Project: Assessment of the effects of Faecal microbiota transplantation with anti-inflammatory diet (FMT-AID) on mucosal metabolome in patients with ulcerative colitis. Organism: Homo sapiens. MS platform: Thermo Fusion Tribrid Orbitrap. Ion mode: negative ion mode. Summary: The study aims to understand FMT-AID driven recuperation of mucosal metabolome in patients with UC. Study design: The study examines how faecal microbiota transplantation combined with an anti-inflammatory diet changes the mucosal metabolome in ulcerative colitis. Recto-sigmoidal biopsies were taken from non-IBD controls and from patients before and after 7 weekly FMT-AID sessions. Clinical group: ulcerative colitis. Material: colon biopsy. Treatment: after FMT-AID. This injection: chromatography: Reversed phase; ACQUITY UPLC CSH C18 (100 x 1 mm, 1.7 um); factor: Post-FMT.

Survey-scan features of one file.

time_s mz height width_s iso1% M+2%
171 112.0041 1.5e4 97 - -
171 171.9318 1.1e4 17 - -
173 236.8782 3.3e4 140 - -
173 291.8840 1.3e4 83 - -
175 171.0275 4.1e4 16 - -
175 185.9627 3.9e4 12 - -
175 247.9628 2.1e4 10 - -
175 154.0509 1.2e4 12 - -
175 189.0213 1.0e4 10 - -
176 711.0721 2.3e4 43 - -
176 732.0457 2.2e4 43 - -
176 84.0090 1.5e4 97 - -
176 325.0660 1.4e4 38 - -
178 303.0840 7.7e4 50 13 -
178 664.0579 7.7e4 40 35 -
178 162.8934 4.4e4 125 - -
178 306.0771 2.3e4 43 - -
178 677.0925 1.8e4 42 - -
178 177.9031 1.8e4 109 - -
178 649.0918 1.6e4 40 - -
178 157.9313 1.1e4 50 - -
180 129.9363 1.7e5 104 - -
180 404.1795 1.3e5 24 15 -
180 275.0178 1.3e5 133 - -
180 161.0455 7.5e4 21 - -
180 67.9051 4.9e4 40 - -
180 89.0255 4.5e4 52 - -
180 67.9057 2.1e4 40 - -
180 96.9614 1.2e4 23 - -
180 214.0487 1.1e4 45 - -
180 169.0870 1.1e4 50 - -
180 235.9334 1.1e4 50 - -
180 731.0940 1.0e4 7 - -
180 177.0405 1.0e4 33 - -
181 655.1104 5.9e4 43 24 -
181 163.9414 5.1e4 92 - -
181 709.1121 3.2e4 36 - -
181 285.0733 2.1e4 49 - -
181 472.1672 1.5e4 14 - -
181 437.9066 1.4e4 90 - -
181 89.0264 1.2e4 33 - -
181 459.8887 1.2e4 17 - -
183 105.0193 1.2e5 103 - -
183 309.8706 5.2e4 87 - -
183 194.9059 3.2e4 118 - -
183 130.9365 2.1e4 109 - -
183 157.8720 1.8e4 75 - -
183 320.8868 1.6e4 76 - -
183 125.0356 1.5e4 14 - -
183 209.9356 1.5e4 85 - -
183 667.0669 1.3e4 26 - -
183 156.9158 1.2e4 87 - -
183 215.8865 1.0e4 7 - -
185 98.9559 5.7e4 164 - -
185 613.1533 3.0e4 42 - -
185 490.8184 2.1e4 97 - -
185 151.0400 1.3e4 47 - -
185 170.0459 1.3e4 113 - -
187 145.0506 8.3e4 19 - -
187 216.9096 3.6e4 108 - -
187 329.8391 2.7e4 87 - -
187 194.9276 2.0e4 113 - -
187 232.0042 1.6e4 9 - -
188 241.8828 1.5e5 92 - -
188 163.8974 1.2e5 90 - -
188 192.9290 8.3e4 94 - -
188 198.9365 4.4e4 92 - -
188 189.9317 2.1e4 113 - -
188 390.9819 1.1e4 19 - -
188 171.1027 1.1e4 36 - -
188 180.0303 1.1e4 16 - -
190 221.8427 5.3e4 90 - -
190 190.0722 2.7e4 24 - -
190 89.0259 2.7e4 68 - -
190 208.9347 2.5e4 90 - -
190 187.8736 2.3e4 17 - -
190 164.8956 2.2e4 140 - -
190 158.8931 2.0e4 127 - -
190 340.9937 1.9e4 138 - -
190 148.9497 1.5e4 76 - -
190 343.8678 1.2e4 61 - -
190 253.8271 1.1e4 19 - -
192 219.0777 6.1e4 14 - -
192 162.8391 4.6e4 95 - -
192 199.8996 2.8e4 94 - -
192 170.8709 1.8e4 83 - -
192 164.8361 1.8e4 85 - -
192 180.9126 1.3e4 73 - -
192 269.8455 1.3e4 33 - -
192 231.8809 1.2e4 10 - -
192 299.8296 1.1e4 12 - -
192 172.9580 1.1e4 28 - -
194 101.9412 6.8e4 94 - -
194 160.8927 3.3e4 113 - -
194 237.0883 1.9e4 28 - -
194 161.9257 1.4e4 90 - -
195 339.9928 5.3e4 147 - -
195 422.0884 1.7e4 57 - -
195 292.1407 1.3e4 22 - -
197 123.9464 4.4e4 108 - -
197 142.9962 3.2e4 110 - -
197 121.9046 2.8e4 88 - -
197 173.0068 2.5e4 96 - -
197 100.0039 2.0e4 254 - -
197 164.8976 1.3e4 78 - -
197 97.9594 1.1e4 16 - -
199 206.9728 2.6e4 127 - -
199 85.9464 1.5e4 78 - -
199 154.0509 1.1e4 12 - -
201 307.8911 5.0e4 88 - -
201 218.0672 4.8e4 31 - -
201 375.8443 1.5e4 83 - -
201 114.9899 1.1e4 19 - -
201 330.8999 1.1e4 45 - -
202 144.0666 6.8e4 76 - -
202 325.8628 2.9e4 90 - -
202 246.8868 2.5e4 113 - -
202 232.9448 2.3e4 102 - -
202 365.8842 2.0e4 90 - -
202 96.9614 1.5e4 59 - -
202 290.0635 1.4e4 10 - -
202 218.9825 1.3e4 101 - -
202 294.9840 1.2e4 23 - -
202 137.0356 1.0e4 24 - -
204 186.9295 8.6e4 97 - -
204 273.0733 8.0e4 14 - -
204 227.0675 4.0e4 16 - -
204 226.9662 3.4e4 92 - -
204 263.0444 2.4e4 12 - -
204 187.8735 2.2e4 16 - -
204 359.8532 2.2e4 83 - -
204 327.8597 1.3e4 62 - -
204 258.8194 1.1e4 78 - -
206 360.9715 9.8e4 108 - -
206 307.8565 4.3e4 92 - -
206 275.9190 3.2e4 92 - -
206 328.9043 2.4e4 85 - -
206 127.8702 2.2e4 87 - -
206 137.8990 1.6e4 99 - -
206 237.8885 1.2e4 82 - -
206 209.9191 1.2e4 10 - -
206 268.8688 1.2e4 38 - -
208 303.9141 9.7e4 92 - -
208 229.8745 8.4e4 92 - -
208 184.9160 5.0e4 117 - -
208 291.8655 4.5e4 88 - -
208 179.9363 4.3e4 94 - -
208 326.9040 3.9e4 85 - -
208 165.8944 3.8e4 90 - -
208 189.8709 1.6e4 85 - -
208 213.8877 1.5e4 73 - -
208 262.9123 1.4e4 85 - -
208 204.9669 1.3e4 103 - -
208 239.8875 1.2e4 83 - -
208 379.8215 1.1e4 73 - -
208 145.0869 1.1e4 31 - -
209 285.9090 2.1e5 99 - -
209 197.9025 1.0e5 92 - -
209 265.8513 8.3e4 88 - -
209 275.8802 6.8e4 94 - -
209 132.8678 6.6e4 92 - -
209 267.8484 5.2e4 88 - -
209 159.8939 3.3e4 119 - -
209 146.9613 3.2e4 94 - -
209 257.9141 3.0e4 92 - -
209 356.8313 2.3e4 90 - -
209 134.8660 2.1e4 87 - -
209 136.8631 1.9e4 88 - -
209 244.8583 1.7e4 49 - -
209 183.9132 1.6e4 99 - -
209 254.9267 1.5e4 94 - -
209 428.9590 1.4e4 92 - -
209 297.9009 1.3e4 36 - -
209 262.8516 1.2e4 35 - -
209 120.9076 1.1e4 37 - -
211 205.9360 5.4e4 94 - -
211 391.9012 4.7e4 101 - -
211 316.9484 4.2e4 66 - -
211 242.8520 4.0e4 56 - -
211 125.8731 3.9e4 88 - -
211 254.9174 3.3e4 88 - -
211 200.8512 2.7e4 50 - -
211 143.0348 2.2e4 352 - -
211 289.8860 2.2e4 94 - -
211 237.9079 2.0e4 97 - -
211 188.9332 1.8e4 92 - -
211 264.8728 1.7e4 78 - -
211 167.8367 1.7e4 80 - -
211 188.8877 1.6e4 104 - -
211 184.8898 1.5e4 108 - -
211 232.9353 1.5e4 73 - -
211 198.8855 1.2e4 80 - -
211 351.8909 1.2e4 49 - -
211 223.8397 1.1e4 21 - -
211 359.8715 1.0e4 16 - -
213 225.8975 2.2e5 94 - -
213 217.8657 1.1e5 88 - -
213 228.8462 1.0e5 50 - -
213 219.8456 8.8e4 90 - -
213 371.9017 7.9e4 87 - -
